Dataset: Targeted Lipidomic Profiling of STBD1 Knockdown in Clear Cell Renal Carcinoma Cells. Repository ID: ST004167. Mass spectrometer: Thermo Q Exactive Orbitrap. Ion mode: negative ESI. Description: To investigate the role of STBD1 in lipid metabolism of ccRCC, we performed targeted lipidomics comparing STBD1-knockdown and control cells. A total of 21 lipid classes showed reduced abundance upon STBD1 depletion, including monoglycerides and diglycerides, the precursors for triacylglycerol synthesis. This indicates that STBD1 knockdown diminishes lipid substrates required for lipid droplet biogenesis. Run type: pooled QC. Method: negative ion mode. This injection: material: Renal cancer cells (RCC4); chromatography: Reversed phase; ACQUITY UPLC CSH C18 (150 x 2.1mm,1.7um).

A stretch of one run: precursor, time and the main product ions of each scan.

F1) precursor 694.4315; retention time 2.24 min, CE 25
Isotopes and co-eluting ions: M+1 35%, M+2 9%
|MZ|I(rel)|
|-----|-----|
|171.102|100|
|255.233|62|
|634.406|56|
|78.957|34|
|340.691|27|
|78.938|24|
|451.138|24|
|491.834|23|

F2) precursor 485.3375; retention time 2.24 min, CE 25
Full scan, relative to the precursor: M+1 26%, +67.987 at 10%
|MZ|I(rel)|
|-----|-----|
|288.292|100|
|485.336|23|
|440.929|15|
|253.282|14|
|84.892|13|
|146.007|12|

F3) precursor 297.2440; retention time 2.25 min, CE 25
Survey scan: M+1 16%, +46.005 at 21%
|MZ|I(rel)|
|-----|-----|
|297.243|100|
|92.926|13|
|86.088|12|
|120.635|11|
|127.562|11|
|181.402|11|
|112.589|10|
|154.729|10|

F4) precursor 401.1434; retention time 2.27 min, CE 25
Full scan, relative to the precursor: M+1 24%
|MZ|I(rel)|
|-----|-----|
|115.919|100|
|99.924|64|
|116.927|53|
|401.137|48|
|300.780|37|
|94.014|34|

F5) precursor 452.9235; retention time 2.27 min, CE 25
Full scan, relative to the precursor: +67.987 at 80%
|MZ|I(rel)|
|-----|-----|
|112.984|100|
|151.408|42|
|97.476|37|

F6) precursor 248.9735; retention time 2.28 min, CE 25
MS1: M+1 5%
|MZ|I(rel)|
|-----|-----|
|248.973|100|
|112.984|1|

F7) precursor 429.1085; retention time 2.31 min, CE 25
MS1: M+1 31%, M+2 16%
|MZ|I(rel)|
|-----|-----|
|91.020|100|
|413.075|26|
|415.056|17|
|115.919|16|
|367.288|15|
|97.050|13|
|399.791|13|
|75.934|13|
|371.443|13|
|152.145|12|

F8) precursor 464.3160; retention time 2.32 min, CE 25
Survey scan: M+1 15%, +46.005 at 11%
|MZ|I(rel)|
|-----|-----|
|464.316|100|
|403.259|10|
|263.923|9|
|112.945|8|

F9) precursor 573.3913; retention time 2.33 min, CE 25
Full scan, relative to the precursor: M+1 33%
|MZ|I(rel)|
|-----|-----|
|513.369|100|
|288.292|93|
|97.479|46|
|81.071|16|
|147.499|15|

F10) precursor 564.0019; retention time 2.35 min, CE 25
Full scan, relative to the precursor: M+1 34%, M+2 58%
|MZ|I(rel)|
|-----|-----|
|519.003|100|
|467.117|20|
|537.503|15|
|446.970|14|
|104.018|14|
|203.797|14|

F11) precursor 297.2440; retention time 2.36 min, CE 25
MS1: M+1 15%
|MZ|I(rel)|
|-----|-----|
|297.244|100|
|97.476|15|
|131.038|11|
|104.397|11|
|136.803|11|

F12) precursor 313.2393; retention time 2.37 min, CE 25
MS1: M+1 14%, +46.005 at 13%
|MZ|I(rel)|
|-----|-----|
|313.239|100|
|75.007|54|
|255.233|51|
|234.913|28|
|220.898|26|
|79.061|25|
|104.143|21|

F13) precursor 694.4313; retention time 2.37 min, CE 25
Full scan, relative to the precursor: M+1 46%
|MZ|I(rel)|
|-----|-----|
|171.101|100|
|255.232|74|
|634.415|65|
|106.099|54|
|575.005|52|
|261.267|45|

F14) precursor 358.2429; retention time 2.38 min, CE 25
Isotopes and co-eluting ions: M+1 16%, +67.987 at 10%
|MZ|I(rel)|
|-----|-----|
|81.076|100|
|288.704|99|
|154.061|97|
|331.799|94|
|236.025|92|
|80.900|91|

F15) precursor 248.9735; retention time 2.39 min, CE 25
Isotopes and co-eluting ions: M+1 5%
|MZ|I(rel)|
|-----|-----|
|248.973|100|
|112.984|1|

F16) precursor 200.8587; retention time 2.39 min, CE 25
|MZ|I(rel)|
|-----|-----|
|200.859|100|
|99.924|20|
|139.112|4|
|183.103|2|
|75.007|2|
|157.087|2|
|156.894|1|

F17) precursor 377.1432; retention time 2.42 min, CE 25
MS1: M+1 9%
|MZ|I(rel)|
|-----|-----|
|377.142|100|
|116.927|61|
|99.924|50|
|134.156|32|

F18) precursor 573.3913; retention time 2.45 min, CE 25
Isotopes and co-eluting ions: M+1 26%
|MZ|I(rel)|
|-----|-----|
|288.292|100|
|513.368|57|
|504.488|22|
|554.163|21|

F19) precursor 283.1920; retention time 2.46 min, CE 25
|MZ|I(rel)|
|-----|-----|
|283.193|100|
|153.311|42|
|97.599|35|

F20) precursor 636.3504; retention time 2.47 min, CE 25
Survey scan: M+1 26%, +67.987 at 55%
|MZ|I(rel)|
|-----|-----|
|112.984|100|
|581.019|57|
|89.971|19|
|179.195|17|

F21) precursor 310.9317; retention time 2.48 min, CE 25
|MZ|I(rel)|
|-----|-----|
|174.956|100|
|259.762|8|
|90.956|8|

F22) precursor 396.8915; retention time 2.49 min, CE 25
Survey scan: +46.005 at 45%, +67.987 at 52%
|MZ|I(rel)|
|-----|-----|
|146.922|100|
|192.929|67|
|90.932|50|
|341.098|38|
|311.792|37|
|237.745|34|

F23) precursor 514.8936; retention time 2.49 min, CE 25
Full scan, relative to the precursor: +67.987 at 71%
|MZ|I(rel)|
|-----|-----|
|174.955|100|
|242.943|79|
|171.477|50|
|429.646|47|
|176.142|46|
|82.653|43|

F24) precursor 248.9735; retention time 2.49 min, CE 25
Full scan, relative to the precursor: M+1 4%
|MZ|I(rel)|
|-----|-----|
|248.973|100|
|112.984|1|

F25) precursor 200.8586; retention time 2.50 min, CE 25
|MZ|I(rel)|
|-----|-----|
|200.859|100|
|99.924|21|
|139.112|8|
|183.103|4|

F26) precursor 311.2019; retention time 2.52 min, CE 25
|MZ|I(rel)|
|-----|-----|
|174.956|100|
|311.201|46|
|146.960|22|
|118.038|12|
|258.711|10|

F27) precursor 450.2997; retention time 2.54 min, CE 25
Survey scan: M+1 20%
|MZ|I(rel)|
|-----|-----|
|450.299|100|
|196.037|20|
|310.742|18|
|337.418|18|
|159.189|17|
|120.139|15|
|208.043|15|
|244.023|14|

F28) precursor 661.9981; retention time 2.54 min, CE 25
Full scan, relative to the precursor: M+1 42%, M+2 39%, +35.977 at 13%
|MZ|I(rel)|
|-----|-----|
|661.998|100|
|97.476|14|
|357.334|13|
|188.459|12|
|473.651|11|
|118.660|11|
|81.175|10|

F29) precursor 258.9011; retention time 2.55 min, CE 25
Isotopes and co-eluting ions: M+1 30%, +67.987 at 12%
|MZ|I(rel)|
|-----|-----|
|200.858|100|
|99.924|19|
|102.947|8|
|190.016|5|
|250.276|4|
|186.888|4|
|133.908|4|

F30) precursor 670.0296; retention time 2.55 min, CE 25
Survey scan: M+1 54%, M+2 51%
|MZ|I(rel)|
|-----|-----|
|402.974|100|
|254.935|46|
|328.954|46|
|391.219|32|
|450.205|27|
|480.279|27|
